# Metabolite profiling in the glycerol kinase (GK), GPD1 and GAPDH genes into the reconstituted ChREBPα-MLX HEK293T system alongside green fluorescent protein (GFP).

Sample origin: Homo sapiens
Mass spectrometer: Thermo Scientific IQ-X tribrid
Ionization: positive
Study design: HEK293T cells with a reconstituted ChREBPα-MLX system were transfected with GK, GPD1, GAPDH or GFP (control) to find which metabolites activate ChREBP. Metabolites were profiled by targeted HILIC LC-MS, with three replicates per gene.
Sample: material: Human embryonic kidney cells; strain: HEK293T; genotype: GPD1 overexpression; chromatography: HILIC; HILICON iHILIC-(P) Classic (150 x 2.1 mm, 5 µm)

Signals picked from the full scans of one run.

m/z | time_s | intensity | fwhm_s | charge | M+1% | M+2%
188.129 | 350 | 7.7e4 | 9 | - | - | -
159.113 | 350 | 7.6e4 | 12 | - | - | -
310.202 | 350 | 7.5e4 | 14 | - | - | -
352.054 | 350 | 7.5e4 | 9 | - | - | -
434.178 | 350 | 6.5e4 | 6 | - | - | -
611.056 | 350 | 6.1e4 | 6 | - | - | -
450.049 | 350 | 5.9e4 | 11 | - | - | -
365.208 | 350 | 5.9e4 | 26 | - | - | -
395.049 | 350 | 5.6e4 | 12 | - | - | -
123.965 | 350 | 5.3e4 | 18 | - | - | -
102.091 | 350 | 5.2e4 | 17 | - | - | -
79.451 | 350 | 5.2e4 | 9 | - | - | -
232.044 | 350 | 4.9e4 | 15 | - | - | -
245.161 | 350 | 4.8e4 | 6 | - | - | -
257.150 | 350 | 4.8e4 | 30 | - | - | -
136.076 | 350 | 4.8e4 | 12 | - | - | -
723.053 | 350 | 4.8e4 | 8 | - | - | -
90.061 | 350 | 4.7e4 | 9 | - | - | -
349.698 | 350 | 4.6e4 | 15 | - | - | -
79.229 | 350 | 4.6e4 | 11 | - | - | -
389.058 | 350 | 4.5e4 | 18 | - | - | -
156.066 | 350 | 4.0e4 | 23 | - | - | -
310.140 | 350 | 3.7e4 | 11 | - | - | -
339.049 | 350 | 3.7e4 | 12 | - | - | -
230.047 | 350 | 3.7e4 | 18 | - | - | -
185.092 | 350 | 3.6e4 | 27 | - | - | -
176.038 | 351 | 6.6e5 | 11 | - | - | -
146.027 | 351 | 6.2e5 | 11 | 1 | 7 | -
158.027 | 351 | 3.9e5 | 11 | 1 | 6 | -
74.024 | 351 | 2.9e5 | 9 | - | - | -
313.131 | 351 | 1.2e5 | 8 | - | - | -
172.037 | 351 | 1.2e5 | 8 | - | - | -
180.087 | 351 | 9.1e4 | 17 | - | - | -
257.050 | 351 | 8.3e4 | 8 | - | - | -
158.081 | 351 | 7.8e4 | 11 | - | - | -
81.034 | 351 | 7.3e4 | 6 | - | - | -
100.022 | 351 | 7.2e4 | 9 | - | - | -
165.065 | 351 | 6.6e4 | 11 | - | - | -
110.071 | 351 | 5.2e4 | 14 | - | - | -
392.150 | 351 | 5.1e4 | 6 | - | - | -
